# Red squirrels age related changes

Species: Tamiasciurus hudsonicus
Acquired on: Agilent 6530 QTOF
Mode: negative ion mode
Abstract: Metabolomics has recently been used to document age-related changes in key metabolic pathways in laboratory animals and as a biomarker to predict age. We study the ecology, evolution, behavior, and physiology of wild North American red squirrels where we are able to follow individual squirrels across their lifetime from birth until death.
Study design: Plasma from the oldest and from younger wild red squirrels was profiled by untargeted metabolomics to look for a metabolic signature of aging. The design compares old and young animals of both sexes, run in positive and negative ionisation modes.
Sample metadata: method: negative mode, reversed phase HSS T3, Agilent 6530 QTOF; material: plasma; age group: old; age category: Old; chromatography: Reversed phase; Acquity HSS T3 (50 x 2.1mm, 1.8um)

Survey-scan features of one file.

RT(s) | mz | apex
1568 | 756.548 | 6.5e3
1568 | 670.599 | 3.4e3
1568 | 159.949 | 1.5e3
1569 | 778.576 | 3.2e3
1569 | 221.903 | 1.3e3
1569 | 695.503 | 2.6e3
1569 | 846.597 | 1.5e3
1569 | 599.528 | 1.3e3
1570 | 842.626 | 1.9e3
1571 | 722.524 | 1.5e3
1571 | 303.898 | 1.4e3
1571 | 812.555 | 1.6e3
1572 | 727.519 | 1.2e3
1572 | 653.493 | 7.3e3
1572 | 754.575 | 7.0e3
1572 | 822.567 | 2.3e3
1572 | 890.557 | 1.2e3
1573 | 663.522 | 2.6e3
1573 | 768.547 | 1.3e3
1574 | 861.563 | 1.4e3
1574 | 792.610 | 1.4e3
1575 | 164.923 | 1.6e3
1575 | 796.549 | 1.2e3
1576 | 843.656 | 3.0e3
1576 | 159.947 | 1.5e3
1576 | 728.561 | 4.1e3
1576 | 796.558 | 1.4e3
1577 | 846.621 | 2.3e3
1577 | 289.918 | 1.9e3
1577 | 884.626 | 1.4e3
1578 | 782.562 | 4.2e3
1578 | 884.634 | 1.5e3
1578 | 686.589 | 1.5e3
1579 | 861.552 | 1.4e3
1579 | 128.880 | 1.2e3
1581 | 885.556 | 1.4e3
1581 | 242.943 | 1.4e3
1582 | 465.305 | 6.7e3
1582 | 230.871 | 2.4e3
1582 | 859.535 | 2.0e3
1583 | 164.920 | 1.8e3
1583 | 249.843 | 1.3e3
1583 | 268.849 | 1.2e3
1583 | 278.876 | 1.4e3
1584 | 284.878 | 1.9e3
1584 | 199.850 | 1.5e3
1584 | 135.897 | 1.9e3
1585 | 859.546 | 1.7e3
1585 | 303.898 | 1.5e3
1585 | 183.856 | 1.5e3
1586 | 138.896 | 1.3e3
1587 | 885.546 | 1.3e3
1589 | 818.628 | 4.3e3
1589 | 159.948 | 2.1e3
1589 | 221.904 | 1.4e3
1589 | 195.812 | 1.2e3
1589 | 899.647 | 5.3e3
1589 | 821.630 | 4.5e3
1589 | 917.605 | 2.2e3
1590 | 967.633 | 2.4e3
1590 | 957.605 | 1.3e3
1590 | 889.616 | 2.1e3
1590 | 164.923 | 1.9e3
1590 | 138.894 | 1.9e3
1590 | 886.611 | 1.5e3
1590 | 866.554 | 1.4e3
1591 | 798.565 | 2.5e3
1591 | 780.591 | 3.2e3
1592 | 138.897 | 1.7e3
1592 | 149.918 | 1.3e3
1593 | 255.232 | 1.3e3
1594 | 750.536 | 2.4e3
1595 | 174.883 | 1.2e3
1595 | 654.560 | 2.5e3
1595 | 159.946 | 2.0e3
1596 | 834.624 | 3.1e3
1596 | 203.972 | 1.8e3
1597 | 915.633 | 2.7e3
1597 | 944.624 | 1.8e3
1597 | 182.900 | 1.5e3
1598 | 847.647 | 5.5e3
1598 | 993.651 | 2.9e3
1598 | 983.618 | 1.7e3
1598 | 925.663 | 7.5e3
1598 | 173.958 | 3.5e3
1598 | 630.560 | 2.8e3
1598 | 726.536 | 2.7e3
1598 | 640.589 | 1.4e3
1599 | 943.622 | 2.4e3
1599 | 704.598 | 1.3e3
1600 | 800.571 | 1.9e3
1601 | 173.930 | 5.2e3
1601 | 102.933 | 3.3e3
1601 | 102.954 | 2.2e3
1603 | 684.615 | 7.2e3
1603 | 776.551 | 2.7e3
1603 | 872.631 | 1.3e3
1604 | 680.575 | 1.5e3
1604 | 768.564 | 2.4e3
1605 | 391.226 | 1.5e3
1605 | 174.880 | 1.3e3
1606 | 230.872 | 2.5e3
1606 | 164.923 | 1.9e3
1606 | 199.850 | 1.4e3
1606 | 629.491 | 1.2e3
1607 | 284.878 | 2.1e3
1608 | 102.934 | 3.6e3
1609 | 164.919 | 1.6e3
1609 | 884.635 | 1.2e3
1609 | 652.589 | 1.8e3
1610 | 642.560 | 4.2e3
1610 | 738.535 | 5.1e3
1610 | 644.560 | 1.7e3
1610 | 861.609 | 1.5e3
1611 | 289.918 | 1.6e3
1611 | 130.878 | 1.2e3
1611 | 643.563 | 2.0e3
1611 | 321.210 | 1.2e3
1612 | 249.845 | 1.5e3
1613 | 173.958 | 2.5e3
1614 | 184.910 | 1.7e3
1614 | 201.886 | 1.4e3
1614 | 700.602 | 6.9e3
1614 | 794.572 | 1.2e3
1615 | 710.631 | 3.0e3
1615 | 860.637 | 2.5e3
1615 | 847.636 | 1.2e3
1615 | 794.581 | 1.2e3
1615 | 218.958 | 1.5e3
1615 | 159.948 | 1.3e3
1617 | 862.648 | 1.4e3
1617 | 249.844 | 1.4e3
1618 | 183.856 | 1.7e3
1618 | 756.590 | 1.4e3
1619 | 259.872 | 1.6e3
1619 | 164.923 | 1.9e3
1619 | 138.894 | 1.4e3
1620 | 102.940 | 3.2e3
1620 | 888.569 | 1.4e3
1624 | 102.934 | 4.1e3
1624 | 102.953 | 2.8e3
1625 | 188.902 | 1.7e3
1626 | 655.505 | 2.6e3
1626 | 655.510 | 2.5e3
1629 | 182.900 | 1.3e3
1629 | 159.946 | 1.5e3
1629 | 903.634 | 1.4e3
1629 | 203.973 | 1.2e3
1630 | 205.840 | 2.5e3
1630 | 362.944 | 1.3e3
1630 | 931.622 | 1.3e3
1630 | 193.856 | 1.3e3
1630 | 835.645 | 2.6e3
1630 | 164.924 | 1.8e3
1630 | 218.956 | 1.5e3
1630 | 784.577 | 1.5e3
1631 | 173.927 | 4.9e3
1631 | 913.663 | 3.2e3
1631 | 981.648 | 1.8e3
1632 | 201.886 | 1.4e3
1635 | 132.870 | 1.5e3
1637 | 164.921 | 1.6e3
1638 | 668.578 | 1.3e3
1638 | 764.549 | 1.8e3
1639 | 102.933 | 3.0e3
1640 | 599.320 | 4.7e3
1640 | 423.421 | 2.2e3
1640 | 102.953 | 2.2e3
1642 | 199.850 | 1.4e3
1642 | 174.881 | 1.3e3
1643 | 814.587 | 2.6e3
1643 | 718.614 | 1.4e3
1643 | 887.577 | 1.9e3
1643 | 135.895 | 1.6e3
1644 | 188.902 | 1.5e3
1647 | 886.653 | 2.8e3
1648 | 698.631 | 4.0e3
1648 | 846.663 | 1.3e3
1648 | 782.577 | 1.6e3
1649 | 164.924 | 1.8e3
1649 | 102.934 | 3.2e3
1649 | 102.953 | 2.3e3
1650 | 600.323 | 1.6e3
1655 | 184.905 | 1.2e3
1655 | 885.551 | 1.2e3
1656 | 102.940 | 3.3e3
1656 | 750.555 | 1.4e3
1657 | 249.843 | 1.6e3
1659 | 742.540 | 2.1e3
1661 | 230.871 | 2.7e3
1662 | 927.523 | 1.6e3
1664 | 102.942 | 3.4e3
1664 | 199.850 | 1.3e3
1665 | 860.538 | 4.6e3
1666 | 692.621 | 5.0e3
1671 | 115.954 | 1.5e3
1673 | 479.320 | 2.0e3
1674 | 102.933 | 3.5e3
1674 | 115.921 | 3.3e3
1675 | 164.920 | 1.9e3
1675 | 473.283 | 1.9e3
1676 | 102.939 | 3.2e3
1677 | 927.678 | 3.3e3
1677 | 164.922 | 1.9e3
1678 | 849.661 | 2.3e3
1678 | 995.663 | 1.8e3
1678 | 197.808 | 1.4e3
1678 | 230.874 | 1.4e3
1678 | 917.648 | 1.3e3
1679 | 928.680 | 2.0e3
1679 | 850.667 | 1.4e3
1680 | 159.947 | 1.6e3
1680 | 242.943 | 1.4e3
1681 | 863.567 | 1.6e3
1681 | 184.910 | 1.4e3
1683 | 138.894 | 1.3e3
1687 | 682.593 | 1.4e3
1689 | 479.320 | 2.3e3
1689 | 778.566 | 1.4e3
1690 | 249.844 | 1.3e3
1691 | 230.873 | 2.1e3
1691 | 658.592 | 1.6e3
1692 | 230.870 | 2.2e3
1693 | 754.569 | 1.7e3
1694 | 102.941 | 3.5e3
1694 | 255.234 | 1.2e3
1699 | 835.536 | 1.8e3
1700 | 164.920 | 1.8e3
1701 | 712.647 | 4.0e3
1705 | 230.872 | 1.8e3
1705 | 174.882 | 1.2e3
1706 | 479.323 | 1.6e3
1707 | 102.934 | 3.4e3
1708 | 680.620 | 7.5e3
1709 | 226.978 | 1.5e3
1710 | 102.954 | 2.8e3
1717 | 201.883 | 1.2e3
1719 | 230.871 | 2.3e3
1720 | 102.933 | 3.6e3
1722 | 792.581 | 1.2e3
1729 | 164.922 | 2.0e3
1735 | 102.944 | 3.2e3
1736 | 199.850 | 1.3e3
1738 | 138.894 | 1.2e3
1738 | 384.935 | 1.2e3
1743 | 957.970 | 2.5e3
1743 | 242.943 | 1.5e3
1744 | 284.875 | 1.5e3
1747 | 982.995 | 2.5e3
1747 | 164.922 | 1.8e3
1748 | 183.858 | 1.2e3
1750 | 184.910 | 1.3e3
1751 | 164.925 | 2.1e3
1751 | 183.856 | 1.3e3
1753 | 218.957 | 1.4e3
1759 | 159.947 | 1.5e3
1761 | 451.452 | 4.1e3
1761 | 255.232 | 1.3e3
1764 | 183.858 | 1.3e3
1766 | 102.943 | 3.5e3
1770 | 132.869 | 1.5e3
1774 | 778.588 | 1.3e3
1774 | 207.921 | 1.3e3
1778 | 138.895 | 1.3e3
1783 | 102.934 | 3.0e3
1789 | 164.923 | 2.1e3
1794 | 164.921 | 1.8e3
